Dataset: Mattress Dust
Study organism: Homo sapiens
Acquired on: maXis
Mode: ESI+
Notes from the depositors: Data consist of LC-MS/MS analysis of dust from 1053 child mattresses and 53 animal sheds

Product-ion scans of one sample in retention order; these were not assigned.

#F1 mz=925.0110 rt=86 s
{"peak_list": [[922.0107, 100], [923.0143, 42]]}

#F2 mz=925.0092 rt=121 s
{"peak_list": [[789.9943, 5], [922.0110, 100], [923.0125, 41]]}

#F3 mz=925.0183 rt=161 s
{"peak_list": [[789.9855, 4], [922.0104, 100], [923.0107, 44]]}

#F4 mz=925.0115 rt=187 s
{"peak_list": [[789.9865, 6], [922.0100, 100], [923.0146, 40]]}

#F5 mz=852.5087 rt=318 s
{"peak_list": [[807.9965, 5], [852.5073, 100]]}

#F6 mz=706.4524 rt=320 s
{"peak_list": [[706.4528, 100]]}

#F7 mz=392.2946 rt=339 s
{"peak_list": [[149.0219, 2], [377.2705, 22], [378.2769, 5], [379.2779, 2], [390.2670, 2], [392.2939, 100]]}

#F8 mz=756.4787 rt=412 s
{"peak_list": [[141.1261, 5], [518.4458, 6], [562.4363, 100], [563.4396, 43], [564.4415, 10], [580.4460, 30], [581.4518, 10], [756.4749, 8]]}

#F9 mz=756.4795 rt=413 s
{"peak_list": [[141.1273, 4], [518.4459, 5], [562.4366, 100], [563.4413, 47], [564.4403, 10], [580.4451, 25], [581.4523, 9], [582.4618, 4], [756.4752, 7]]}

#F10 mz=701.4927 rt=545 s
{"peak_list": [[673.4975, 1], [701.4926, 100]]}

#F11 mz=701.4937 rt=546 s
{"peak_list": [[368.2121, 1], [673.4986, 2], [674.5008, 1], [701.4943, 100]]}

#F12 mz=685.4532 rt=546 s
{"peak_list": [[296.1591, 7], [352.7176, 29], [353.2161, 9], [393.3150, 7], [411.3185, 7], [478.2231, 9], [500.3824, 8], [524.4016, 8], [525.4054, 7], [546.3855, 18], [571.4172, 17], [617.4252, 100], [618.4262, 19], [666.4758, 9]]}

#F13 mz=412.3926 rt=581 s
{"peak_list": [[96.0812, 23], [108.0808, 17], [122.0954, 5], [410.3754, 14], [412.3925, 100]]}

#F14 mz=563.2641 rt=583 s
{"peak_list": [[504.2525, 9], [505.2591, 4], [563.2650, 100]]}

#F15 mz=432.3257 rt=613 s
{"peak_list": [[144.0777, 6], [172.0751, 100], [173.0793, 22], [228.1381, 5], [432.3228, 17]]}

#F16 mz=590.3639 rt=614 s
{"peak_list": [[447.2169, 8], [460.2291, 15], [461.2354, 7], [487.2548, 5], [491.2414, 5], [505.2233, 14], [519.2341, 7], [533.2543, 100], [534.2584, 16], [561.2458, 6], [564.2381, 8], [565.2653, 8], [590.3664, 6]]}

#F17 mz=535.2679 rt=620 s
{"peak_list": [[307.1115, 5], [441.2121, 5], [476.2531, 8], [497.2781, 34], [507.2723, 5], [535.2688, 100]]}

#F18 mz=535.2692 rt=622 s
{"peak_list": [[251.0454, 16], [307.1071, 18], [363.1728, 23], [364.1719, 7], [419.2365, 6], [441.2153, 22], [463.2891, 5], [475.2968, 7], [497.2771, 85], [498.2798, 10], [507.2717, 7], [535.2686, 100]]}

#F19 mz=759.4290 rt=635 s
{"peak_list": [[167.1074, 7], [184.0706, 15], [185.1186, 11], [369.2239, 8], [391.2171, 6], [755.4645, 5], [759.4290, 100]]}

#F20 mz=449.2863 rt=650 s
{"peak_list": [[307.1855, 11], [308.1940, 6], [449.2859, 100]]}

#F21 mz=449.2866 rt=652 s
{"peak_list": [[307.1877, 10], [449.2853, 100]]}

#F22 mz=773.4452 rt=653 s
{"peak_list": [[167.1080, 4], [184.0717, 10], [185.1170, 9], [391.2121, 5], [773.4434, 100]]}

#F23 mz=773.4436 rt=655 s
{"peak_list": [[167.1069, 4], [168.1115, 2], [181.1237, 4], [182.1245, 2], [184.0734, 5], [185.1155, 4], [186.1214, 4], [369.2263, 3], [391.2118, 2], [575.3152, 2], [589.3339, 2], [770.5019, 2], [773.4447, 100]]}

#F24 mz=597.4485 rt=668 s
{"peak_list": [[166.0948, 6], [205.1186, 5], [247.1286, 6], [259.1310, 9], [261.1424, 7], [273.1457, 10], [316.1989, 55], [317.2050, 15], [318.2135, 7], [319.2215, 6], [559.4697, 6], [594.4474, 6], [595.4319, 45], [597.4514, 100]]}

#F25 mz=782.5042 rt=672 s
{"peak_list": [[111.0791, 9], [125.0953, 15], [143.0701, 19], [167.1053, 37], [181.1214, 53], [182.1253, 9], [184.0725, 100], [185.1167, 61], [199.1313, 91], [200.1349, 15], [369.2268, 11], [383.2427, 42], [384.2473, 15], [782.5031, 52]]}

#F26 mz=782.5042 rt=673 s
{"peak_list": [[125.0959, 21], [143.0701, 15], [167.1059, 50], [181.1216, 60], [184.0726, 100], [185.1163, 78], [199.1325, 79], [200.1349, 14], [365.2313, 8], [369.2281, 14], [383.2425, 40], [384.2430, 10], [780.5554, 8], [782.5036, 57]]}

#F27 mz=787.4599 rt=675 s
{"peak_list": [[167.1036, 4], [168.1098, 5], [181.1231, 7], [184.0725, 12], [185.1162, 5], [199.1317, 5], [405.2273, 5], [589.3404, 4], [787.4621, 100]]}

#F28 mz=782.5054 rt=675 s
{"peak_list": [[111.0818, 4], [167.1067, 10], [181.1225, 11], [184.0728, 100], [185.0768, 5], [185.1176, 14], [199.1319, 15], [383.2443, 9], [780.5566, 4], [782.5007, 15]]}

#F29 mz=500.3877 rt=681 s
{"peak_list": [[172.0749, 100], [173.0790, 19], [174.0800, 5], [500.3867, 26]]}

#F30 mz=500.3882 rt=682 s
{"peak_list": [[172.0758, 100], [173.0786, 16], [240.1372, 4], [500.3880, 24]]}

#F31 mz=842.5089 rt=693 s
{"peak_list": [[199.1308, 9], [200.1346, 6], [340.2196, 10], [445.2619, 10], [842.5078, 100]]}

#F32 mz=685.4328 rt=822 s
{"peak_list": [[685.4307, 100]]}

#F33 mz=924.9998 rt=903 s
{"peak_list": [[677.9767, 5], [789.9919, 7], [922.0109, 100], [923.0132, 35]]}
